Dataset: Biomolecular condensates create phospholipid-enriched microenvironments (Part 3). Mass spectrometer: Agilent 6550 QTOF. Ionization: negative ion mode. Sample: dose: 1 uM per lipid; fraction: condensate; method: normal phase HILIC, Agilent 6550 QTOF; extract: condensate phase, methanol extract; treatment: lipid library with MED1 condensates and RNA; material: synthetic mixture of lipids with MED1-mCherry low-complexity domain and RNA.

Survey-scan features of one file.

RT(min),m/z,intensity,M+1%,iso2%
17.48,257.139,9.6e3,-,-
17.48,543.968,9.3e3,-,-
17.48,277.145,7.5e3,-,-
17.48,202.991,7.4e3,-,-
17.48,281.071,5.6e3,-,-
17.48,337.901,5.6e3,-,-
17.50,231.175,9.3e3,-,-
17.50,161.021,6.7e3,-,-
17.50,327.181,6.3e3,-,-
17.52,283.264,2.7e4,-,-
17.52,210.932,2.0e4,-,-
17.52,116.928,1.6e4,-,-
17.52,186.086,7.1e3,-,-
17.52,129.019,6.5e3,-,-
17.52,312.900,5.3e3,-,-
17.52,182.964,4.8e3,-,-
17.52,154.063,4.5e3,-,-
17.52,132.032,4.1e3,-,-
17.52,267.123,3.9e3,-,-
17.54,467.140,2.7e4,29,-
17.54,156.946,6.8e3,-,-
17.54,139.997,5.8e3,-,-
17.54,209.934,5.7e3,-,-
17.54,263.165,4.7e3,-,-
17.54,209.154,4.7e3,-,-
17.54,283.118,4.0e3,-,-
17.55,497.151,2.8e4,28,-
17.55,310.902,2.5e4,-,-
17.55,115.921,1.6e4,-,-
17.55,227.093,1.1e4,-,-
17.55,561.112,1.0e4,-,-
17.55,481.155,9.1e3,-,-
17.55,288.909,8.4e3,-,-
17.55,159.066,6.6e3,-,-
17.55,311.902,5.9e3,-,-
17.55,437.023,5.1e3,-,-
17.57,103.004,3.8e4,-,-
17.57,276.969,2.6e4,-,-
17.57,235.953,1.8e4,-,-
17.57,75.009,5.7e3,-,-
